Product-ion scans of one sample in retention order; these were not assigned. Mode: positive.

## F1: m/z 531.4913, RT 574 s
Mass	height (%)
148.0094	7.4
166.0948	7.7
226.9542	8.2
255.1687	9.0
287.0618	8.2
329.1565	8.2
510.5277	10.5
529.2823	10.5
529.4330	8.5
531.4841	100.0

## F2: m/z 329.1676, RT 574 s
Mass	height (%)
91.0533	56.8
124.0851	65.9
133.0903	72.8
158.9692	56.8
169.0339	59.1
192.0710	61.4
207.1177	100.0
215.0834	77.3
239.0918	59.1
268.2699	61.4

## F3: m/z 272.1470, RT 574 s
Mass	height (%)
134.9969	8.4
141.0557	11.0
148.0894	20.1
157.1817	8.1
162.0984	7.8
230.1382	100.0
231.1347	14.0
254.1468	8.1
270.2763	18.2
270.3148	12.0

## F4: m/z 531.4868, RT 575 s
Mass	height (%)
210.0932	4.1
234.0713	3.7
259.1055	3.8
297.1910	3.5
395.1960	3.5
472.2254	3.7
512.3334	3.6
529.3837	5.8
529.4454	3.7
531.4871	100.0

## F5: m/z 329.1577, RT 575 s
Mass	height (%)
83.0840	10.6
137.0532	16.6
139.0763	8.8
206.1418	8.5
207.1227	10.3
261.1305	11.5
270.1430	9.7
283.1472	11.2
327.1812	12.4
329.1561	100.0

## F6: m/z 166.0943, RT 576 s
Mass	height (%)
83.0591	2.7
84.0422	5.5
113.0363	2.6
123.0927	2.6
124.0517	2.8
124.0867	100.0
125.0853	5.6
131.0862	2.3
148.0874	7.6
166.0978	74.3

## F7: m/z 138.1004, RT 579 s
Mass	height (%)
121.0768	5.3
122.0844	10.7
138.1036	100.0

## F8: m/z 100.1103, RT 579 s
Mass	height (%)
83.0871	40.5
100.1115	100.0

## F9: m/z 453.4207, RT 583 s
Mass	height (%)
87.0449	7.7
137.0570	10.6
150.1289	8.9
179.1832	5.6
201.8619	6.0
228.1703	6.4
237.1483	7.1
311.1656	8.3
451.2346	7.9
453.4227	100.0

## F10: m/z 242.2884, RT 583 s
Mass	height (%)
90.9810	9.2
101.0586	5.5
159.0763	6.1
160.0916	7.8
183.0772	8.1
195.9689	6.1
207.0970	6.1
218.0225	10.7
226.1855	9.0
242.2855	100.0

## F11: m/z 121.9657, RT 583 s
Mass	height (%)
83.0558	8.2
103.9563	8.5
121.9660	100.0

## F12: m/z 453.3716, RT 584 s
Mass	height (%)
95.0905	38.3
123.0406	39.3
187.0360	100.0
242.0279	36.5
295.1365	33.6
339.9926	36.5
413.3788	49.5
450.4102	58.0
450.8421	38.3
451.3729	36.5

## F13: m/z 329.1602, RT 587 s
Mass	height (%)
90.9758	10.7
137.0544	14.4
186.1075	6.9
191.0744	8.9
272.1200	7.9
283.1501	10.9
289.1500	6.5
327.1470	10.7
327.2455	7.4
329.1568	100.0

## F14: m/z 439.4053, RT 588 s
Mass	height (%)
90.9694	7.5
123.0400	9.7
147.0198	8.2
163.0814	6.8
297.1787	10.2
353.2150	7.1
372.9671	7.5
437.2191	9.5
437.2468	13.0
439.4052	100.0

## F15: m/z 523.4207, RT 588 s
Mass	height (%)
188.9043	10.6
231.0294	10.6
248.9518	9.6
249.1497	10.9
264.2719	11.6
287.1862	26.1
481.2008	10.9
481.4408	10.6
521.2803	10.6
523.4177	100.0

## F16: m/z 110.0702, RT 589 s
Mass	height (%)
83.0605	5.8
92.0497	7.3
110.0689	100.0

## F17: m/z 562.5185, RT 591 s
Mass	height (%)
124.0916	7.1
189.0177	7.3
195.9662	7.5
349.1460	7.1
515.3210	8.7
559.3781	41.5
559.5233	31.7
560.3920	22.9
560.5157	28.3
562.5141	100.0

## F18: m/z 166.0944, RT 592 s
Mass	height (%)
83.0596	3.9
84.0455	3.9
107.0595	2.2
123.0923	3.0
124.0862	77.6
125.0811	5.9
148.0903	3.3
149.0953	1.7
166.0980	100.0

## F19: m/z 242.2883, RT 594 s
Mass	height (%)
87.9818	8.6
90.9779	26.9
135.1097	5.9
152.9644	9.0
160.0867	3.8
173.9873	3.4
184.0864	3.8
195.9669	6.1
202.1337	4.0
242.2855	100.0

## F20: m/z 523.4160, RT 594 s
Mass	height (%)
147.0206	9.2
181.0867	6.1
195.9769	6.3
277.1524	6.1
331.9444	6.3
457.2357	5.9
521.2867	6.1
521.3566	8.8
521.4119	7.1
523.4150	100.0

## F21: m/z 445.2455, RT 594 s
Mass	height (%)
147.1246	9.1
196.0668	7.9
296.3382	7.9
315.0842	9.3
331.9347	8.1
334.7358	7.9
443.2178	33.9
443.2943	10.4
443.3347	78.7
445.2410	100.0

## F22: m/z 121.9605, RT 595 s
Mass	height (%)
83.0592	88.8
105.0656	100.0

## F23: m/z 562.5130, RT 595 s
Mass	height (%)
262.2514	10.9
457.2762	7.7
515.3178	8.5
520.9844	7.8
546.5350	7.6
559.3792	49.2
559.5213	46.2
560.3866	27.1
560.5239	18.4
562.5156	100.0

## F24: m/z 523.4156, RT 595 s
Mass	height (%)
125.0284	6.4
193.1164	5.6
235.0902	5.8
235.1279	5.8
280.2698	7.0
283.7875	6.0
323.1466	7.6
353.2015	8.0
521.4539	6.0
523.4193	100.0

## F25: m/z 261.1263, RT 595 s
Mass	height (%)
175.0693	4.6
178.1128	5.7
190.1193	6.9
192.0501	4.6
200.0865	3.8
201.1145	4.0
202.0557	9.5
202.0961	6.5
259.0535	3.8
261.1302	100.0

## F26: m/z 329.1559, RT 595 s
Mass	height (%)
87.9776	10.5
90.9758	20.2
144.0937	10.5
158.9626	11.1
172.9954	9.3
177.0977	11.7
207.1256	12.6
283.1505	23.8
327.1762	11.7
329.1556	100.0

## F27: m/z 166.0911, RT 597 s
Mass	height (%)
83.0608	4.3
84.0432	4.5
107.0604	3.3
123.0930	3.9
124.0541	2.7
124.0866	100.0
125.0806	8.2
138.0877	2.4
148.0850	4.6
149.0888	2.1

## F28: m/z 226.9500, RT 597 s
Mass	height (%)
90.9763	100.0
91.1101	3.1
91.9785	12.7
117.9818	4.5
132.9626	3.4
157.8479	2.6
158.9621	44.8
159.0636	2.5
161.9498	3.2
179.9779	3.1

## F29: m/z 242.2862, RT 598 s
Mass	height (%)
104.9922	52.5
107.9651	100.0
191.9983	60.0
195.9701	45.0
196.9712	52.5
198.1154	42.5
213.1148	60.0
219.0026	45.0
225.1439	80.0

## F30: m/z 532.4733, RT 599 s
Mass	height (%)
117.0742	7.7
149.0942	8.8
158.9604	9.2
181.1183	8.1
209.0439	11.0
226.9470	17.3
515.4657	9.2
530.8181	9.0
530.8554	12.5
532.4738	100.0

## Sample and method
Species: Homo sapiens
Acquired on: impact
Run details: extract: ethanol-water (9:1); material: feces; time: day 24; clinical group: healthy; method: C18 reverse phase, ESI positive, Maxis Impact HD
Project: Malawi Legume Study
